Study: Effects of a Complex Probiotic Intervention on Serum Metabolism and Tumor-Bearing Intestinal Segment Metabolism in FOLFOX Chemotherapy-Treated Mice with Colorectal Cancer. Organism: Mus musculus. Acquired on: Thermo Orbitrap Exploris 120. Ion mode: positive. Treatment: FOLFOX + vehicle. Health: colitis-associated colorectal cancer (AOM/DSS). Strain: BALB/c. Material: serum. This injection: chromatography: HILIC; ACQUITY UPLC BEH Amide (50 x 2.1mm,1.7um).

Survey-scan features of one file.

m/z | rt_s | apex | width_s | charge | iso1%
133.052 | 12 | 8.5e5 | 2 | - | -
163.050 | 12 | 1.6e5 | 3 | - | -
527.258 | 13 | 5.0e5 | 3 | - | -
504.324 | 14 | 2.0e6 | 2 | - | -
248.070 | 15 | 2.0e6 | 3 | - | -
151.087 | 15 | 1.3e6 | 4 | - | -
812.655 | 15 | 2.4e6 | 3 | - | -
938.179 | 15 | 2.2e6 | 3 | - | -
892.739 | 15 | 2.0e6 | 3 | 1 | 72
478.106 | 15 | 1.9e6 | 3 | - | -
916.739 | 15 | 1.8e6 | 3 | - | -
890.723 | 15 | 1.4e6 | 3 | - | -
866.722 | 15 | 1.3e6 | 3 | - | -
864.708 | 15 | 1.1e6 | 3 | - | -
914.722 | 15 | 9.1e5 | 3 | - | -
870.755 | 16 | 3.1e6 | 3 | 1 | 55
874.784 | 16 | 3.0e6 | 3 | 1 | 64
383.331 | 16 | 2.9e6 | 4 | - | -
647.459 | 16 | 2.7e6 | 2 | 1 | 51
672.343 | 16 | 2.6e6 | 2 | - | -
1012.773 | 16 | 2.1e6 | 3 | - | -
367.336 | 16 | 1.9e6 | 3 | - | -
868.738 | 16 | 1.8e6 | 3 | 1 | 38
654.333 | 16 | 1.7e6 | 3 | - | -
99.092 | 16 | 6.5e5 | 9 | - | -
586.520 | 17 | 2.9e6 | 3 | - | -
226.180 | 17 | 2.2e6 | 3 | - | -
309.227 | 18 | 1.3e6 | 5 | - | -
312.238 | 18 | 8.9e5 | 5 | - | -
744.553 | 19 | 3.1e6 | 3 | 1 | 40
810.523 | 19 | 2.3e6 | 3 | - | -
746.569 | 19 | 2.2e6 | 2 | 1 | 69
787.528 | 19 | 2.1e6 | 3 | - | -
84.733 | 19 | 1.7e6 | 3 | - | -
750.540 | 19 | 1.4e6 | 3 | - | -
742.574 | 19 | 1.4e6 | 3 | - | -
89.955 | 19 | 1.4e6 | 2 | - | -
90.291 | 19 | 1.2e6 | 3 | - | -
718.575 | 19 | 1.1e6 | 3 | - | -
189.645 | 19 | 9.6e5 | 3 | - | -
